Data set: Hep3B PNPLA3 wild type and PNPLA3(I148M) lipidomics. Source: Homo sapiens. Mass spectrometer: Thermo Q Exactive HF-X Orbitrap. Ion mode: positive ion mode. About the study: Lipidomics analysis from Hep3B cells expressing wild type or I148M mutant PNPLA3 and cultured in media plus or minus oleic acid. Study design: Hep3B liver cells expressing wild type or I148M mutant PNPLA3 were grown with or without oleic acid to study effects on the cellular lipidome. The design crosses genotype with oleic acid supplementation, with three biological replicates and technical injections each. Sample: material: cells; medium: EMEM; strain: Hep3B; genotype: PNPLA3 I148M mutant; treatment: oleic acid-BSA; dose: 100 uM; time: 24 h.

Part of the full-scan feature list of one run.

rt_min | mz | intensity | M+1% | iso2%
21.72 | 675.6775 | 6.4e7 | 50 | 11
21.72 | 1983.9250 | 1.7e7 | 139 | 93
21.72 | 1026.9951 | 1.1e7 | 83 | 26
21.72 | 1332.3157 | 1.0e7 | - | -
21.74 | 1326.2780 | 2.2e8 | 96 | 46
21.74 | 1976.8802 | 4.3e7 | 132 | 108
21.74 | 1325.2719 | 1.4e7 | - | -
21.75 | 369.3513 | 1.3e9 | 30 | 4
21.75 | 243.2107 | 1.6e7 | 22 | -
21.75 | 257.2262 | 1.3e7 | 22 | -
21.75 | 215.1794 | 1.0e7 | 22 | -
21.75 | 259.2419 | 1.0e7 | 28 | -
21.75 | 287.2732 | 1.0e7 | 22 | -
21.77 | 1319.2347 | 4.8e8 | 102 | 49
21.77 | 668.6338 | 1.9e8 | 51 | 13
21.77 | 1969.8353 | 6.6e7 | 142 | 103
21.77 | 1019.9515 | 3.5e7 | 70 | 32
21.77 | 1302.2076 | 1.7e7 | 94 | 52
21.78 | 946.8793 | 3.6e7 | 65 | 24
21.80 | 1345.2498 | 1.1e7 | 110 | 65
21.81 | 1062.9422 | 1.5e7 | 71 | 31
21.81 | 694.6495 | 1.3e7 | 52 | 16
21.83 | 1293.2189 | 4.4e7 | 95 | 50
21.83 | 920.8638 | 3.5e7 | 64 | 23
21.84 | 720.6651 | 1.5e7 | 50 | 13
21.84 | 1917.8046 | 9.9e6 | 165 | 108
21.85 | 642.6181 | 1.7e7 | 45 | 12
21.85 | 1036.9252 | 1.6e7 | 70 | -
21.87 | 1267.2030 | 9.2e7 | 96 | 45
21.87 | 1891.7883 | 4.4e7 | 148 | 107
21.87 | 383.3669 | 2.9e7 | 31 | 5
21.87 | 1307.2335 | 1.5e7 | 99 | 51
21.87 | 1250.1761 | 1.1e7 | 102 | 51
21.88 | 746.6810 | 1.2e8 | 56 | 17
21.88 | 1371.2656 | 2.1e7 | 106 | 59
21.88 | 894.8480 | 1.5e7 | 71 | 25
21.91 | 986.9107 | 1.2e9 | 69 | 25
21.91 | 991.8653 | 2.5e7 | 81 | 30
21.93 | 687.6282 | 1.9e7 | 48 | 14
21.93 | 1955.7877 | 1.6e7 | 122 | 91
21.93 | 1042.9352 | 1.2e7 | 94 | 30
21.93 | 603.5341 | 9.0e6 | 49 | 20
21.95 | 1929.7725 | 1.8e7 | 133 | 93
21.96 | 960.8951 | 8.6e8 | 69 | 25
21.96 | 1903.7565 | 1.3e7 | 142 | 89
21.96 | 1016.9199 | 1.3e7 | 65 | 30
21.97 | 965.8502 | 2.5e7 | 67 | 23
21.97 | 685.6240 | 1.8e7 | 55 | -
21.97 | 681.6503 | 1.4e7 | - | -
21.97 | 661.6123 | 1.1e7 | 55 | 11
21.99 | 1012.9251 | 5.5e7 | 75 | 30
22.00 | 1010.9100 | 2.1e7 | 74 | -
22.02 | 772.6961 | 2.7e7 | 57 | 17
22.03 | 934.8794 | 2.7e8 | 67 | 23
22.03 | 985.8961 | 9.2e6 | - | -
22.06 | 939.8348 | 1.3e7 | 70 | 20
22.06 | 1064.9571 | 9.4e6 | 74 | 31
22.08 | 1038.9405 | 1.1e7 | 70 | -
22.09 | 908.8638 | 1.3e8 | 63 | 20
22.11 | 1000.9264 | 7.1e7 | 73 | 28
22.14 | 974.9111 | 8.4e7 | 67 | 26
22.24 | 369.3514 | 1.9e8 | 30 | 4
22.24 | 1375.2974 | 9.6e7 | 106 | 55
22.24 | 696.6652 | 4.1e7 | 57 | 14
22.26 | 948.8954 | 3.9e7 | 66 | 23
22.31 | 1014.9422 | 4.7e8 | 75 | 28
22.31 | 1019.8967 | 2.0e7 | 67 | 27
22.31 | 1041.9557 | 1.6e7 | 61 | 26
22.31 | 922.8787 | 1.1e7 | 64 | 21
22.31 | 1070.9683 | 9.2e6 | 82 | 31
22.33 | 988.9266 | 4.2e8 | 69 | -
22.33 | 991.9358 | 2.9e7 | 19 | -
22.33 | 993.8819 | 1.8e7 | 72 | 31
22.33 | 1038.9406 | 9.8e6 | 73 | -
22.33 | 1044.9525 | 9.4e6 | 77 | 32
22.33 | 1040.9548 | 9.1e6 | - | -
22.36 | 774.7119 | 2.1e7 | 56 | 16
22.38 | 369.3513 | 9.6e7 | 30 | 4
22.39 | 1323.2653 | 2.8e7 | 102 | 50
22.41 | 990.9327 | 1.1e8 | - | -
22.45 | 962.9110 | 3.7e8 | 70 | 25
22.47 | 967.8666 | 2.0e7 | 68 | 24
22.47 | 1018.9366 | 1.1e7 | 69 | 24
22.50 | 1028.9586 | 9.8e6 | 78 | 35
22.51 | 936.8954 | 1.3e8 | 68 | 23
22.63 | 1002.9425 | 4.7e7 | 73 | 27
22.68 | 1042.9734 | 5.2e7 | 75 | 29
22.68 | 976.9265 | 4.5e7 | 71 | 25
22.74 | 950.9107 | 1.6e7 | 66 | 21
22.77 | 369.3514 | 6.5e7 | 30 | 5
22.77 | 1431.3591 | 3.3e7 | 110 | 57
22.77 | 724.6963 | 1.6e7 | 52 | 15
22.86 | 1021.9129 | 9.7e6 | 76 | 27
22.88 | 1016.9581 | 1.4e8 | 75 | 28
22.92 | 990.9425 | 1.6e8 | 71 | 26
22.92 | 995.8976 | 1.1e7 | 68 | 23
22.97 | 964.9269 | 7.5e7 | 67 | 23
23.31 | 1044.9896 | 1.0e7 | 80 | 29
23.36 | 369.3515 | 7.3e7 | 30 | 4
23.36 | 1487.4225 | 4.6e7 | 111 | 62
23.36 | 752.7278 | 2.1e7 | 57 | 17
23.40 | 1018.9738 | 1.5e7 | 73 | 29
23.50 | 992.9582 | 1.4e7 | 72 | 27
24.01 | 369.3515 | 1.5e7 | 27 | 5
25.04 | 902.8177 | 1.4e7 | 67 | -
25.04 | 876.8017 | 1.1e7 | 61 | 29
